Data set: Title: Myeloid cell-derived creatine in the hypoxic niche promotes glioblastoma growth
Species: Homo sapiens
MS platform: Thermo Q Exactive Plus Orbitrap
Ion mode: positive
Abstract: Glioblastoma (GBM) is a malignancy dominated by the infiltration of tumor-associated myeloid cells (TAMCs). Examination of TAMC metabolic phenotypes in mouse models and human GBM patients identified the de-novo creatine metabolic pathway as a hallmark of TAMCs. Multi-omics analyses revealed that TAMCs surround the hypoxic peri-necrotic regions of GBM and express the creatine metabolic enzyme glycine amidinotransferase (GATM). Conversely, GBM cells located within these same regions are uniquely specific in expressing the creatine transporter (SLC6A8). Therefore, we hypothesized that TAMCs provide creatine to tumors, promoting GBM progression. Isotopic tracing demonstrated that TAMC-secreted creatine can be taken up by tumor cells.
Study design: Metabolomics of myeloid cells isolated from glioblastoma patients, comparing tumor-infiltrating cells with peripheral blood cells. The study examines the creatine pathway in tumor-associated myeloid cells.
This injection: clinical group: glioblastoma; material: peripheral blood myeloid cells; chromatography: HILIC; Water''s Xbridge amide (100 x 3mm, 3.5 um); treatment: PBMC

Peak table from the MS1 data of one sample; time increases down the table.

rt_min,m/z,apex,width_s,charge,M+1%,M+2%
8.59,348.9298,1.6e5,14,-,-,-
8.59,473.9450,1.0e5,8,-,-,-
8.59,561.0036,9.6e4,8,-,-,-
8.59,582.9847,5.9e4,8,-,-,-
8.63,275.8661,6.3e4,18,-,-,-
8.63,261.8897,5.5e4,8,-,-,-
8.63,230.1862,4.1e4,26,-,-,-
8.63,225.1890,3.2e4,32,-,-,-
8.63,305.1569,3.1e4,22,-,-,-
8.63,137.1073,2.6e4,8,-,-,-
8.63,230.2478,2.3e4,18,-,-,-
8.66,259.8924,1.2e5,10,-,-,-
8.66,445.2330,1.1e5,8,-,-,-
8.66,186.1124,1.0e5,12,-,-,-
8.66,243.9184,8.4e4,18,-,-,-
8.66,155.0871,7.7e4,54,-,-,-
8.66,376.2586,6.0e4,28,-,-,-
8.66,317.8507,4.9e4,8,-,-,-
8.66,213.1232,3.2e4,32,-,-,-
8.66,180.9783,3.1e4,14,-,-,-
8.66,319.8479,3.1e4,8,-,-,-
8.66,393.7801,2.7e4,8,-,-,-
8.69,141.1022,3.2e4,58,-,-,-
8.69,124.0757,2.8e4,18,-,-,-
8.69,134.0712,1.9e4,28,-,-,-
8.69,145.1335,1.7e4,14,-,-,-
8.73,287.2520,2.2e4,52,-,-,-
8.73,227.0695,1.8e4,12,-,-,-
8.73,283.1749,1.4e4,16,-,-,-
8.76,112.8957,3.9e5,14,-,-,-
8.76,246.7840,5.5e4,52,-,-,-
8.76,137.9483,3.2e4,54,-,-,-
8.76,123.9407,2.2e4,54,-,-,-
8.76,175.1078,2.0e4,16,-,-,-
8.76,184.1332,1.9e4,16,-,-,-
8.76,178.9248,1.5e4,8,-,-,-
8.76,259.0605,1.4e4,14,-,-,-
8.79,141.0658,3.6e5,10,-,-,-
8.79,188.1280,1.8e5,12,-,-,-
8.79,100.1120,1.3e5,88,-,-,-
8.79,170.8542,7.9e4,48,-,-,-
8.79,77.0709,7.0e4,26,-,-,-
8.79,230.8101,5.3e4,48,-,-,-
8.79,476.3059,3.1e4,46,-,-,-
8.79,248.7814,2.9e4,52,-,-,-
8.79,187.1076,2.7e4,26,-,-,-
8.79,378.6750,2.7e4,10,-,-,-
8.79,106.9715,2.5e4,52,-,-,-
8.79,318.7191,2.1e4,46,-,-,-
8.79,520.3323,2.0e4,50,-,-,-
8.79,190.1072,2.0e4,44,-,-,-
8.79,254.9612,1.8e4,42,-,-,-
8.79,215.9314,1.6e4,10,-,-,-
8.79,168.8622,1.6e4,12,-,-,-
8.79,154.0973,1.2e4,20,-,-,-
8.83,164.1281,3.8e5,22,1,7,-
8.83,123.0845,3.4e4,34,-,-,-
8.83,96.0443,3.4e4,8,-,-,-
8.83,118.1226,3.1e4,18,-,-,-
8.83,322.7136,3.0e4,38,-,-,-
8.83,238.9871,2.8e4,28,-,-,-
8.83,216.8333,2.4e4,44,-,-,-
8.83,337.1423,2.4e4,52,-,-,-
8.83,126.0661,1.9e4,58,-,-,-
8.83,86.0236,1.7e4,36,-,-,-
8.86,306.7398,1.7e4,44,-,-,-
8.86,304.1751,1.6e4,32,-,-,-
8.86,180.0444,1.5e4,20,-,-,-
8.89,83.0578,6.6e4,20,-,-,-
8.89,310.9100,5.1e4,10,-,-,-
8.89,252.9511,2.9e4,8,-,-,-
8.89,81.0421,2.8e4,36,-,-,-
8.89,83.0516,2.2e4,54,-,-,-
8.89,186.1488,1.9e4,14,-,-,-
8.89,181.0326,1.6e4,12,-,-,-
8.89,230.1751,1.4e4,18,-,-,-
8.89,146.9803,1.2e4,16,-,-,-
8.93,162.1124,7.2e4,10,-,-,-
8.93,304.7425,3.1e4,48,-,-,-
8.93,114.0550,3.1e4,58,-,-,-
8.93,187.1441,2.1e4,22,-,-,-
8.93,242.1579,2.1e4,30,-,-,-
8.93,230.9165,1.9e4,22,-,-,-
8.93,197.9604,1.8e4,38,-,-,-
8.93,214.9426,1.7e4,10,-,-,-
8.93,80.9538,1.6e4,26,-,-,-
8.93,214.1799,1.1e4,10,-,-,-
8.96,262.2013,9.3e4,76,-,-,-
8.96,212.8390,4.1e4,42,-,-,-
8.96,214.8360,3.7e4,50,-,-,-
8.96,102.0661,2.1e4,38,-,-,-
8.96,98.0601,1.4e4,16,-,-,-
8.96,403.0816,1.4e4,18,-,-,-
8.96,374.3620,1.2e4,12,-,-,-
8.99,88.1120,3.4e4,58,-,-,-
8.99,152.0818,3.1e4,50,-,-,-
8.99,362.7010,2.6e4,28,-,-,-
8.99,244.1907,2.5e4,48,-,-,-
8.99,239.2481,2.3e4,26,-,-,-
8.99,166.0515,2.1e4,52,-,-,-
8.99,203.1835,1.9e4,48,-,-,-
8.99,376.6777,1.7e4,26,-,-,-
8.99,185.1284,1.6e4,38,-,-,-
8.99,422.6564,1.4e4,24,-,-,-
8.99,158.0964,1.4e4,16,-,-,-
8.99,164.0819,1.3e4,14,-,-,-
9.03,156.8774,2.9e4,44,-,-,-
9.03,302.2436,2.5e4,52,-,-,-
9.03,302.7451,2.1e4,46,-,-,-
9.03,288.7685,2.1e4,40,-,-,-
9.03,93.0447,2.0e4,32,-,-,-
9.03,127.0501,1.7e4,18,-,-,-
9.03,136.9142,1.4e4,36,-,-,-
9.06,252.0776,5.7e4,10,-,-,-
9.06,285.2171,5.7e4,12,-,-,-
9.06,268.0517,5.1e4,14,-,-,-
9.06,327.2638,4.8e4,10,-,-,-
9.06,164.1393,2.4e4,10,-,-,-
9.06,380.6719,2.4e4,36,-,-,-
9.06,136.0757,2.2e4,58,-,-,-
9.06,488.3578,2.1e4,44,-,-,-
9.06,351.1578,2.1e4,52,-,-,-
9.06,186.1059,2.0e4,8,-,-,-
9.06,140.0706,1.9e4,54,-,-,-
9.06,154.0862,1.7e4,44,-,-,-
9.06,80.0324,1.6e4,24,-,-,-
9.06,224.0879,1.5e4,36,-,-,-
9.06,197.8732,1.3e4,18,-,-,-
9.06,348.7242,1.3e4,14,-,-,-
9.06,465.2605,1.0e4,22,-,-,-
9.09,269.1859,4.1e4,10,-,-,-
9.09,82.9449,3.8e4,50,-,-,-
9.09,62.9819,2.5e4,58,-,-,-
9.13,228.8129,5.3e4,50,-,-,-
9.13,154.8803,5.0e4,40,-,-,-
9.13,364.6981,2.1e4,42,-,-,-
9.13,215.2562,2.1e4,54,-,-,-
9.13,179.9944,1.8e4,46,-,-,-
9.13,232.9138,1.3e4,22,-,-,-
9.16,271.2016,4.3e4,10,-,-,-
9.16,320.7164,2.8e4,42,-,-,-
9.16,233.2012,2.0e4,32,-,-,-
9.19,436.6333,2.0e4,32,-,-,-
9.19,400.3052,1.8e4,14,-,-,-
9.19,346.7270,1.5e4,30,-,-,-
9.19,196.1257,1.4e4,20,-,-,-
9.19,125.0903,1.3e4,40,-,-,-
9.19,134.1061,1.2e4,12,-,-,-
9.19,162.0760,1.1e4,20,-,-,-
9.19,200.1757,8.2e3,12,-,-,-
9.23,247.0577,1.3e5,8,-,-,-
9.23,161.0920,2.0e4,42,-,-,-
9.23,210.8467,1.7e4,24,-,-,-
9.23,139.9453,1.6e4,18,-,-,-
9.23,149.0709,1.5e4,22,-,-,-
9.23,138.9064,1.2e4,34,-,-,-
9.23,154.0935,1.1e4,20,-,-,-
9.26,241.1546,1.0e5,58,-,-,-
9.26,130.1590,3.9e4,72,-,-,-
9.26,232.8073,2.7e4,48,-,-,-
9.26,111.0553,2.5e4,58,-,-,-
9.26,172.1331,2.3e4,52,-,-,-
9.26,444.3315,2.2e4,52,-,-,-
9.26,318.3000,2.0e4,58,-,-,-
9.26,151.0615,2.0e4,40,-,-,-
9.26,360.7036,2.0e4,38,-,-,-
9.26,184.1808,2.0e4,50,-,-,-
9.26,301.2048,2.0e4,18,-,-,-
9.26,180.9038,1.9e4,50,-,-,-
9.26,263.2047,1.9e4,50,-,-,-
9.26,139.1229,1.8e4,46,-,-,-
9.26,180.0442,1.8e4,28,-,-,-
9.26,115.0946,1.8e4,30,-,-,-
9.26,153.0658,1.7e4,18,-,-,-
9.26,197.1284,1.5e4,30,-,-,-
9.26,102.0742,1.5e4,20,-,-,-
9.26,164.0818,1.3e4,14,-,-,-
9.26,202.1436,1.3e4,36,-,-,-
9.26,252.8573,1.3e4,8,-,-,-
9.26,138.0663,1.2e4,32,-,-,-
9.29,286.2488,1.5e5,62,-,-,-
9.29,83.0583,6.5e4,38,-,-,-
9.29,172.8514,5.5e4,54,-,-,-
9.29,148.1718,1.7e4,20,-,-,-
9.29,200.1109,1.1e4,20,-,-,-
9.33,346.3312,7.4e4,76,-,-,-
9.33,83.0629,7.3e4,37,-,-,-
9.33,113.0709,4.5e4,159,-,-,-
9.33,158.9220,3.1e4,48,-,-,-
9.33,137.1073,2.0e4,36,-,-,-
9.33,218.8600,1.9e4,38,-,-,-
9.33,254.1598,1.9e4,54,-,-,-
9.33,438.6308,1.7e4,30,-,-,-
9.33,64.0177,1.4e4,24,-,-,-
9.33,290.2323,1.1e4,14,-,-,-
9.36,158.1539,3.6e5,68,1,11,-
9.36,244.7868,6.0e4,48,-,-,-
9.36,176.1281,4.5e4,12,-,-,-
9.36,166.0974,3.9e4,78,-,-,-
9.36,147.9981,2.3e4,56,-,-,-
